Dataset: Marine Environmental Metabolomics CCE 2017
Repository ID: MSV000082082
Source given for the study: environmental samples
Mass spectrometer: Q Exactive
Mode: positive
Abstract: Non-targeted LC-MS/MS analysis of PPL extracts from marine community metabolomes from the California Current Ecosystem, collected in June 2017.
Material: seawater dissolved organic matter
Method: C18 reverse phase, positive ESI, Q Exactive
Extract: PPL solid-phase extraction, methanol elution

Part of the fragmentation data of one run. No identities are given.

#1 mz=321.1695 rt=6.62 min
mz,intensity
109.0647,130
119.0855,146
133.1012,176
143.0857,205
145.1012,203
159.0807,124
159.1170,163
161.0965,358
171.1170,159
173.0964,126
173.1323,167
187.1128,133
187.1480,145
201.1277,178
215.1078,123
215.1434,193
229.1231,142
229.1593,179
243.1381,224
257.1180,126
257.1537,394
261.1484,247
275.1284,138
275.1640,319
285.1482,280
303.1224,126
303.1586,682
321.1688,999

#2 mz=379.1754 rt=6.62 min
mz,intensity
81.0702,101
95.0856,105
107.0855,101
119.0856,91
157.1016,97
159.1171,109
171.1166,148
185.1316,99
189.0916,88
203.1068,102
213.1274,86
215.1074,84
227.1429,109
231.1381,88
255.1385,149
269.1537,123
271.1691,87
273.1489,111
287.1643,137
297.1480,176
301.1433,91
315.1589,285
319.1540,116
333.1699,218
343.1543,216
361.1647,320
361.2022,110
379.1737,999

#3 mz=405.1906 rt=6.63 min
mz,intensity
95.0492,92
95.0857,103
105.0700,90
107.0855,130
109.0650,134
109.1014,116
119.0859,133
121.1011,138
123.0807,91
131.0861,99
145.1015,136
159.1173,91
171.1173,122
173.0963,98
197.1327,104
211.1484,101
217.1231,93
295.1693,177
313.1424,96
313.1794,101
323.1644,148
341.1758,233
345.1693,99
359.1865,184
369.1703,205
387.1408,107
387.1808,272
405.1897,999

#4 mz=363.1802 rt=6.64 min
mz,intensity
107.0858,142
119.0856,111
133.1013,124
145.1013,114
157.1015,175
159.1171,141
161.0963,125
171.1169,171
183.1168,111
197.1330,121
199.1111,122
211.1486,130
239.1435,135
243.1379,112
253.1590,140
257.1536,237
271.1691,194
281.1537,191
285.1482,155
299.1277,110
299.1640,410
303.1591,174
317.1388,116
317.1749,369
327.1589,276
345.1330,138
345.1702,513
363.1795,999

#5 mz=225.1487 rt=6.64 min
mz,intensity
81.0701,79
83.0493,45
83.0857,35
85.0286,999
93.0701,31
95.0857,68
97.0648,33
105.0699,38
107.0856,409
109.0650,45
109.1013,79
119.0856,30
121.1013,422
123.0807,33
123.1169,326
125.0962,422
139.1119,292
147.1171,32
149.0963,248
151.0753,27
165.0910,28
165.1277,48
167.1069,429
179.1065,30
183.1381,227
189.1277,31
207.1384,89
225.1487,557

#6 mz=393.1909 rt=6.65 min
mz,intensity
107.0858,221
119.0854,186
121.1009,184
135.0806,200
145.1012,172
157.1012,176
171.1162,183
173.0962,173
187.1118,184
189.0915,167
199.1122,166
227.1070,165
255.1379,161
269.1540,249
283.1689,282
287.1642,163
301.1789,168
311.1642,324
315.1591,181
329.1378,241
329.1754,467
333.1707,189
339.1592,171
347.1869,270
357.1701,437
375.1343,246
375.1823,570
393.1895,999

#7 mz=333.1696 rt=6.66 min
mz,intensity
107.0858,149
119.0857,156
121.0649,124
133.1014,125
145.1017,149
157.1013,194
159.1168,181
171.1169,224
183.1171,128
187.1119,136
199.1119,171
199.1483,131
213.1269,124
227.1423,159
241.1223,120
241.1586,130
255.1368,143
269.1535,294
269.1904,174
273.1482,160
273.1834,175
287.1642,370
287.2000,194
297.1484,195
315.1225,142
315.1587,443
315.1961,204
333.1690,999

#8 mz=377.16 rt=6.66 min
mz,intensity
83.0494,106
107.0857,150
119.0855,119
133.1013,146
157.1015,157
159.1171,101
173.0962,103
183.1171,105
197.1322,108
229.1227,101
243.1380,117
257.1543,108
267.1381,101
269.1537,103
271.1330,126
271.1649,121
285.1477,123
285.1846,144
295.1691,103
299.1278,104
313.1426,210
313.1791,238
331.1537,197
331.1911,233
341.1750,211
359.1481,293
359.1859,309
377.1576,999

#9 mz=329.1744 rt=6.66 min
mz,intensity
81.0700,48
93.0700,37
121.0649,41
123.0438,47
149.0600,134
157.1012,50
159.0803,61
159.1171,202
171.1168,46
177.0548,74
185.0965,50
189.0917,44
199.1119,49
203.1070,110
209.1327,33
213.0914,73
223.1492,43
227.1073,75
231.1019,61
241.1230,43
243.1014,58
251.1445,42
255.1006,49
269.1537,463
273.1121,305
283.1697,62
311.1632,183
329.1745,999

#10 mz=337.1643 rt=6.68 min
mz,intensity
107.0858,270
119.0854,237
145.1017,275
149.0962,200
159.1171,290
161.0960,235
171.1170,312
173.1328,221
175.1123,229
177.0912,222
185.1325,373
187.1115,226
199.1486,241
203.1063,227
213.1281,251
217.1225,236
227.1440,255
231.1385,350
245.1539,578
255.1385,322
259.1327,213
273.1487,727
277.1435,249
291.1593,570
301.1433,590
319.1539,944
319.1901,200
337.1630,999

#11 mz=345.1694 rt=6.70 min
mz,intensity
95.0858,52
105.0698,37
107.0856,45
109.0650,40
119.0856,35
145.1015,42
157.1018,35
159.1171,39
169.1011,41
171.1174,41
183.1167,41
185.1330,42
191.0687,41
197.1331,50
199.1116,36
211.1125,39
211.1489,37
215.1070,37
239.1440,68
253.1587,44
281.1535,75
281.1905,41
285.1479,46
299.1638,124
309.1477,49
327.1594,156
327.1961,41
345.1686,999

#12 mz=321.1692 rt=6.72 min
mz,intensity
107.0857,51
119.0860,61
121.1015,53
133.1009,55
145.1013,73
159.0805,49
159.1172,82
171.1175,55
173.0966,61
173.1329,79
175.1124,60
177.0908,51
187.1121,50
197.1326,55
201.1281,63
211.1483,52
215.1430,65
229.1218,51
229.1579,67
243.1381,75
257.1534,159
261.1479,69
263.1263,73
275.1638,142
285.1478,90
303.1219,57
303.1582,208
321.1675,999

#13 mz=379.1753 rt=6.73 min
mz,intensity
109.0650,160
121.1013,152
133.1012,214
157.1016,167
159.1171,156
161.0963,171
171.1163,174
173.0960,172
185.0961,155
187.1124,156
213.1277,183
241.1225,161
255.1387,227
269.1539,279
273.1484,197
287.1640,241
297.1479,265
297.1847,168
301.1432,210
315.1588,413
315.1955,154
319.1540,172
333.1697,375
343.1545,360
343.1910,170
361.1647,697
361.2026,167
379.1735,999

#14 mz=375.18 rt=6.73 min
mz,intensity
81.0702,58
105.0701,69
107.0857,66
109.1013,58
119.0858,78
121.1013,71
131.0858,65
133.1013,56
135.0805,58
143.0860,59
147.0810,74
157.1015,83
171.1171,63
185.1327,65
211.1485,61
213.1273,64
223.1483,65
225.1280,57
265.1589,82
269.1546,83
283.1694,97
311.1272,59
311.1637,185
329.1750,154
339.1593,89
357.1321,71
357.1696,246
375.1791,999

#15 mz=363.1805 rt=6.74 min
mz,intensity
81.0699,117
107.0860,120
119.0857,127
123.0807,114
133.1019,115
145.1012,141
157.1017,127
159.1169,157
171.1170,136
187.1122,110
211.1480,121
215.1068,114
225.1283,121
239.1426,150
257.1545,187
271.1695,227
281.1534,155
285.1488,206
299.1279,119
299.1642,426
301.1784,114
303.1586,180
317.1378,116
317.1750,330
327.1594,267
345.1326,112
345.1704,611
363.1797,999

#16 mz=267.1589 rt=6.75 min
mz,intensity
93.0700,357
95.0856,210
99.0805,154
105.0700,149
107.0856,177
109.0649,227
109.1013,811
111.0442,999
119.0858,204
121.1012,316
133.1013,187
135.1169,150
145.1013,370
147.1171,174
151.0755,132
161.1326,257
163.1119,205
173.0965,396
181.1226,272
189.1275,474
191.1068,479
203.1435,179
207.1381,444
209.1174,889
221.1536,164
231.1381,207
249.1486,529
267.1587,283

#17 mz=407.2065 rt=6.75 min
mz,intensity
93.0700,194
95.0857,206
107.0858,247
119.0856,203
121.1014,187
133.1013,196
135.0806,194
145.1014,206
149.0962,218
157.1014,205
159.1169,185
229.1227,199
269.1545,202
283.1334,214
283.1689,252
297.1484,236
297.1843,228
315.1583,206
325.1799,411
329.1751,189
343.1555,372
343.1899,351
361.1649,317
371.1472,221
371.1863,325
389.1522,422
389.2013,469
407.2075,999

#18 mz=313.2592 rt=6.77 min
mz,intensity
81.0701,21
93.0700,15
95.0855,20
96.0810,13
97.0650,17
97.0761,17
107.0854,19
111.1170,18
119.0857,15
121.1012,30
152.1184,15
168.1746,26
170.1289,48
180.1748,190
181.1587,65
198.1854,142
222.1970,17
223.1811,39
236.2010,118
240.2073,160
249.1490,14
253.2275,120
254.2117,227
278.2224,34
279.2068,55
295.2489,13
296.2328,105
313.2594,999

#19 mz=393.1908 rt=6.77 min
mz,intensity
81.0701,187
93.0699,182
95.0856,191
107.0857,231
119.0855,213
121.1011,179
123.0806,219
131.0855,203
145.1013,211
157.1015,252
159.1168,226
171.1176,229
173.0962,188
183.1169,185
241.1586,178
255.1378,218
269.1537,229
283.1690,291
287.1637,215
311.1643,354
315.1591,196
329.1745,469
333.1705,187
347.1855,225
357.1704,452
375.1431,180
375.1819,493
393.1904,999

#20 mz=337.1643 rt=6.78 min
mz,intensity
107.0857,250
109.0651,230
119.0856,249
133.1016,242
145.1017,268
157.1016,260
159.1176,280
161.0965,241
171.1167,312
173.0964,257
173.1332,288
175.1119,290
185.1329,409
213.1281,268
217.1229,377
227.1431,351
231.1378,412
245.1539,634
255.1390,357
259.1325,288
273.1486,838
273.1841,229
291.1591,626
301.1428,581
301.1795,291
319.1536,999
319.1902,335
337.1635,871

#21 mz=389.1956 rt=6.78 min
mz,intensity
93.0697,87
105.0698,84
107.0857,79
119.0857,82
133.1015,95
143.0855,77
145.1012,90
159.1170,78
171.1172,91
173.0966,77
177.0913,80
223.1488,82
283.1689,93
297.1479,76
297.1841,72
307.1695,115
311.1635,85
325.1431,130
325.1800,223
327.1961,84
329.1755,157
343.1547,106
343.1909,174
353.1754,179
357.1337,97
371.1473,159
371.1855,332
389.1963,999

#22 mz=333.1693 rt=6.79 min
mz,intensity
105.0703,101
107.0858,111
119.0855,111
121.1014,107
135.0806,99
145.1013,133
157.1012,160
159.1171,135
161.0969,101
171.1170,148
185.0961,102
185.1335,116
199.1118,110
209.1322,107
213.1268,106
227.1428,126
241.1227,99
241.1593,153
245.1540,108
255.1381,100
269.1535,297
273.1490,142
287.1642,358
297.1481,194
315.1223,99
315.1587,498
315.1962,157
333.1689,999

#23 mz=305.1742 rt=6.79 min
mz,intensity
107.0854,125
109.0649,106
119.0857,121
121.1013,91
145.1014,105
151.0758,99
157.1014,134
159.1171,119
161.0964,107
171.1168,144
185.1326,130
187.1119,92
189.0913,139
199.1117,110
199.1483,101
203.1064,144
227.1433,177
231.1017,114
241.1229,107
241.1589,184
245.1529,202
259.1344,107
259.1692,254
263.1641,102
269.1539,194
287.1293,140
287.1642,399
305.1742,999

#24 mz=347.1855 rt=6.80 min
mz,intensity
107.0857,82
133.1012,86
145.1014,82
157.1011,139
159.1169,92
171.1169,115
173.0954,97
183.1171,76
185.1331,102
187.1123,78
197.1329,80
199.1123,86
209.1325,78
227.1433,84
241.1225,77
241.1593,112
255.1392,92
255.1739,92
269.1532,101
283.1335,149
283.1691,238
287.1645,91
301.1429,212
301.1797,242
311.1642,165
329.1372,226
329.1750,376
347.1849,999

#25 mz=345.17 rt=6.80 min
mz,intensity
107.0855,77
109.1016,53
119.0857,61
131.0858,54
133.1014,60
145.1010,54
157.1016,65
161.0967,59
169.1014,56
171.1173,52
173.0966,51
183.1172,59
187.1122,50
197.1330,70
199.1118,53
211.1122,49
239.1429,54
253.1594,75
257.1536,62
263.1431,49
271.1694,54
281.1540,130
299.1642,165
301.1416,50
309.1482,77
327.1591,224
327.1950,59
345.1686,999

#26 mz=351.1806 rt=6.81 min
mz,intensity
93.0698,247
107.0856,294
119.0855,296
121.1014,271
157.1012,269
159.1172,291
173.0961,263
173.1329,263
185.1326,292
189.0909,250
199.1487,272
227.1440,295
231.1380,264
241.1586,303
245.1539,256
259.1343,272
259.1696,449
269.1531,463
273.1492,261
287.1642,773
291.1580,249
297.1478,250
305.1387,254
305.1750,443
315.1585,578
333.1325,278
333.1697,891
351.1797,999

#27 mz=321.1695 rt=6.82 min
mz,intensity
83.0493,150
95.0856,152
107.0855,146
119.0858,200
123.0806,227
131.0859,148
145.1011,168
157.1016,164
159.1170,227
171.1177,136
173.0965,159
173.1327,196
187.1117,136
197.1333,173
201.0907,136
201.1274,236
215.1072,159
215.1435,175
229.1223,155
229.1589,183
239.1430,148
243.1382,217
257.1537,424
261.1483,242
275.1643,403
285.1484,371
303.1586,687
321.1687,999

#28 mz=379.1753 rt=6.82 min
mz,intensity
95.0856,157
107.0855,151
119.0856,160
121.1014,151
133.1016,158
145.1012,198
159.1169,187
171.1170,223
173.0966,162
189.0912,159
213.1278,163
227.1439,206
255.1381,276
269.1537,271
273.1482,187
287.1643,226
297.1480,273
301.1427,188
315.1585,603
315.1961,200
319.1547,183
325.1436,164
333.1702,339
343.1539,321
343.1913,217
361.1641,621
361.2025,242
379.1719,999

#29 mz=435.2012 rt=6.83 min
mz,intensity
95.0855,157
107.0855,200
109.0652,228
119.0860,280
123.0804,162
133.1015,167
135.0807,147
145.1016,170
147.0802,154
157.1017,225
159.1172,206
161.0962,195
171.1171,177
173.0964,164
175.1117,155
185.0965,145
189.0917,155
213.1285,156
217.1232,148
297.1483,148
325.1804,197
353.1754,265
357.1693,179
371.1861,305
399.1802,325
417.1484,163
417.1914,362
435.2041,999

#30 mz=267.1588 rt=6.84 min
mz,intensity
81.0701,40
95.0855,40
107.0855,39
109.0649,47
119.0857,80
121.1011,40
123.0804,89
133.1007,49
135.1167,51
145.1018,41
147.1166,38
151.0756,999
161.0961,41
165.0913,64
171.1169,48
175.1120,37
181.0865,59
183.1026,43
185.1324,41
189.1275,311
193.0861,481
203.1435,58
207.1385,62
211.0967,346
221.1536,43
231.1375,75
249.1486,510
267.1588,972

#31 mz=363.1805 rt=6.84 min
mz,intensity
107.0856,144
119.0857,164
123.0804,123
145.1013,183
157.1010,139
171.1169,170
173.0968,117
177.0912,115
183.1171,122
197.1332,124
211.1478,148
215.1434,115
229.1227,126
239.1430,180
243.1386,136
253.1588,168
257.1534,252
271.1335,122
271.1693,268
281.1538,239
285.1489,205
299.1641,481
303.1592,179
317.1749,401
327.1602,412
345.1327,160
345.1703,702
363.1796,999

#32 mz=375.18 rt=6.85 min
mz,intensity
81.0703,95
95.0858,57
107.0858,65
109.0651,67
119.0858,70
133.1016,82
135.0804,82
143.0856,64
145.1011,70
157.1013,96
159.1168,60
161.0964,59
171.1169,93
195.1169,85
197.1323,63
199.1124,71
237.1637,64
269.1533,102
283.1696,133
297.1486,60
311.1642,178
315.1591,58
329.1755,145
339.1593,132
339.1962,70
357.1696,246
357.2075,102
375.1790,999

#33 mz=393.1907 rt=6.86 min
mz,intensity
81.0701,154
93.0701,209
95.0856,160
105.0700,158
107.0856,169
119.0858,185
123.0806,172
133.1016,181
149.0965,162
157.1015,172
159.1171,202
171.1170,207
227.1429,178
241.1595,170
243.1383,153
255.1388,233
269.1539,197
283.1690,265
287.1637,167
311.1638,250
315.1580,216
329.1751,413
339.1593,178
347.1866,289
357.1702,420
375.1426,158
375.1810,613
393.1894,999

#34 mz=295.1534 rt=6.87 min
mz,intensity
97.0285,336
105.0699,175
107.0855,159
111.0442,357
119.0857,226
121.1013,818
129.0545,159
133.1011,184
145.1013,255
157.0500,179
161.1326,384
163.1121,145
171.1172,137
173.0961,316
175.1118,265
181.1223,157
185.1328,196
189.1276,336
191.1067,435
203.1434,202
207.1380,319
213.1275,365
217.1223,219
231.1382,999
249.1482,312
259.1328,609
277.1432,710
295.1533,405

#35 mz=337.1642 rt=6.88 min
mz,intensity
93.0700,206
95.0854,232
107.0856,288
119.0857,269
121.1011,260
133.1012,253
135.0805,249
145.1010,307
157.1016,276
159.1174,242
171.1164,269
173.0967,241
173.1329,212
185.1337,265
187.1124,223
217.1220,226
227.1437,303
229.1578,227
231.1385,391
245.1539,528
255.1383,343
259.1326,345
273.1487,631
291.1591,500
301.1442,559
319.1538,822
319.1900,270
337.1637,999

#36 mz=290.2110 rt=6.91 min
mz,intensity
81.0701,182
91.0543,939
93.0700,74
95.0856,184
105.0700,228
107.0857,99
109.1013,188
117.0700,929
119.0857,50
121.1011,51
123.1169,127
129.0700,281
131.0857,986
141.0699,153
143.0857,243
145.1013,141
147.0805,126
155.0858,63
157.1014,112
171.1172,84
181.1015,228
185.1327,58
195.1171,55
237.1640,433
255.1740,206
272.2007,336
273.1843,66
290.2112,999

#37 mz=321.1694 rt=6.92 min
mz,intensity
93.0700,198
95.0491,185
95.0856,226
97.0650,200
107.0855,157
109.0649,169
111.0805,334
119.0856,202
121.0649,177
139.0755,788
145.1014,236
157.0863,531
157.1014,206
159.1170,212
171.1171,208
187.1122,176
197.1330,180
201.1272,175
215.1438,177
229.1586,242
243.1387,192
257.1540,393
261.1488,248
275.1643,392
285.1488,301
303.1586,600
303.1953,166
321.1691,999

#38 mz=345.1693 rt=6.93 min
mz,intensity
83.0496,38
105.0700,36
107.0857,55
109.0648,38
119.0859,48
157.1013,62
159.0806,42
159.1171,46
169.1016,38
171.1172,46
195.1169,37
197.1327,36
211.1124,42
211.1483,46
215.1066,35
225.1276,45
225.1654,37
239.1435,44
253.1596,61
257.1544,53
271.1689,41
281.1532,92
299.1642,122
309.1485,57
327.1223,47
327.1589,147
327.1974,52
345.1686,999

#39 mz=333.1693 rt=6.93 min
mz,intensity
81.0702,100
107.0856,97
119.0857,137
121.1013,99
131.0857,100
133.1014,99
143.0859,97
145.1013,106
157.1011,150
159.1171,123
171.1170,137
173.0966,129
185.1322,130
187.1119,110
199.1119,101
209.1333,119
227.1423,129
241.1581,162
245.1534,104
269.1535,307
273.1490,125
287.1642,282
297.1483,183
297.1845,105
315.1215,128
315.1588,367
315.1959,166
333.1686,999

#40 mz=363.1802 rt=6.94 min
mz,intensity
107.0856,104
109.0651,137
145.1017,100
157.1019,126
159.1170,92
171.1171,95
187.1120,103
197.1328,87
211.1482,82
239.1435,87
243.1372,109
253.1583,103
257.1535,176
271.1366,111
271.1695,178
281.1537,141
285.1485,125
299.1267,82
299.1640,307
301.1792,89
303.1599,128
309.1495,106
317.1379,85
317.1750,246
327.1593,236
345.1322,84
345.1698,536
363.1794,999

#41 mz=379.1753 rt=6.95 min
mz,intensity
93.0700,179
95.0854,185
107.0858,231
109.1013,157
119.0857,202
133.1015,216
135.0811,185
145.1013,196
157.1013,191
159.1170,173
171.1174,214
173.1328,156
185.1328,160
227.1423,203
241.1230,149
255.1382,175
259.1335,154
269.1536,233
273.1486,215
287.1639,197
297.1482,265
301.1434,175
315.1589,506
333.1698,328
343.1545,314
361.1647,543
361.2024,188
379.1719,999

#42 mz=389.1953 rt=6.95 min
mz,intensity
93.0699,144
107.0859,103
109.0651,85
119.0858,86
133.1016,126
145.1013,132
157.1016,80
171.1171,84
173.0965,93
181.1013,95
183.1173,86
187.1115,89
251.1431,98
269.1535,84
279.1380,79
283.1692,128
297.1482,79
307.1682,110
311.1644,93
325.1440,101
325.1801,194
327.1578,105
343.1539,121
343.1917,200
353.1754,133
371.1460,165
371.1865,322
389.1960,999

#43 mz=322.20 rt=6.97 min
mz,intensity
81.0700,14
93.0700,14
107.0855,14
109.0648,14
119.0857,15
121.0649,151
124.0758,83
138.0912,39
147.1169,13
159.1172,13
168.1017,14
178.1233,13
192.1380,34
208.1338,21
220.1338,72
222.1494,23
238.1442,29
276.1652,14
276.1956,13
278.1749,19
286.1802,48
287.1271,14
287.1639,14
304.1604,20
304.1906,274
305.1378,14
305.1742,14
322.2016,999

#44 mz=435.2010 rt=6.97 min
mz,intensity
75.0444,999
95.0857,101
98.0963,155
105.0701,93
107.0857,140
109.0650,134
119.0860,160
121.1013,100
123.0803,113
131.0854,86
133.1013,102
135.0804,97
145.1017,95
157.1015,118
159.1172,95
161.0964,119
163.1117,187
167.0705,102
171.1167,95
189.0912,86
213.1279,112
343.1910,107
343.2283,157
353.1754,140
371.1844,167
399.1798,191
417.1896,232
435.1985,532

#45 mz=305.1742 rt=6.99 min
mz,intensity
81.0700,181
107.0857,150
109.0650,158
119.0853,184
133.1013,157
135.0807,155
145.1017,224
157.1014,227
159.1170,286
171.1175,270
173.1327,150
175.1122,184
185.1328,277
187.1122,167
189.1273,155
199.1484,223
203.1066,167
213.1280,161
227.1434,176
231.1384,180
241.1585,265
245.1539,259
259.1333,204
259.1688,333
269.1539,197
287.1278,245
287.1641,655
305.1740,999

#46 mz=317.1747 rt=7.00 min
mz,intensity
95.0856,96
109.0648,94
133.1013,92
135.0804,100
143.0856,113
145.1013,125
157.1008,128
159.1169,109
169.1015,106
171.1171,128
173.0965,100
183.1170,116
187.1118,100
197.1326,120
199.1118,97
211.1116,112
211.1482,152
215.1074,96
225.1641,94
243.1385,112
253.1590,126
257.1536,165
271.1337,107
271.1689,309
299.1284,157
299.1641,355
299.2008,95
317.1746,999

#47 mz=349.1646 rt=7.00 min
mz,intensity
93.0699,166
107.0856,191
109.0647,175
121.1014,170
145.1013,155
157.1014,187
159.1171,173
171.1172,170
173.0963,158
187.1119,165
197.1328,166
229.1227,158
231.1389,158
239.1433,153
243.1380,231
257.1542,348
267.1383,176
271.1325,155
285.1486,468
285.1846,267
289.1435,200
303.1589,456
303.1948,170
313.1428,223
313.1795,251
331.1538,604
331.1907,352
349.1633,999

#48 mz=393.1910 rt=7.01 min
mz,intensity
95.0856,227
107.0857,244
109.0649,229
119.0857,224
121.1013,240
123.0805,233
133.1014,290
135.0805,208
145.1012,188
159.1170,256
171.1165,332
175.1122,188
189.0911,188
191.1067,236
227.1436,187
241.1595,204
269.1533,287
283.1687,302
297.1487,222
311.1637,449
315.1586,219
329.1743,691
339.1593,195
347.1865,303
357.1695,439
361.1642,235
375.1806,680
393.1917,999

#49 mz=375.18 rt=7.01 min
mz,intensity
81.0702,55
95.0859,82
105.0700,72
107.0859,82
109.0650,62
109.1015,60
119.0857,73
131.0856,77
145.1013,78
157.1017,70
159.0810,55
171.1171,66
177.0909,56
185.1331,78
187.1120,60
223.1486,56
241.1216,55
251.1429,59
269.1531,83
283.1696,104
297.1481,70
311.1636,178
315.1600,70
329.1742,141
339.1592,86
357.1699,220
357.2077,105
375.1789,999

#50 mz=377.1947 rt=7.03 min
mz,intensity
107.0858,89
119.0854,103
133.1012,66
145.1014,73
149.0967,71
157.1013,82
159.1170,88
187.1122,79
197.1330,64
215.1073,67
243.1386,69
257.1543,67
267.1383,76
271.1339,65
285.1487,89
285.1852,77
295.1688,78
299.1648,66
313.1429,119
313.1796,187
317.1763,77
331.1542,99
331.1911,82
341.1383,86
341.1760,157
359.1487,147
359.1848,176
377.1950,999

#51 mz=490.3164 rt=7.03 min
mz,intensity
79.0546,11
81.0337,14
81.0701,21
82.0653,14
91.0544,21
93.0700,39
95.0492,11
95.0855,12
105.0700,15
109.0650,18
110.0966,763
135.0805,15
150.1275,23
332.2585,12
416.3167,100
444.3106,17
454.2998,22
462.3222,20
472.3063,379
490.3169,999
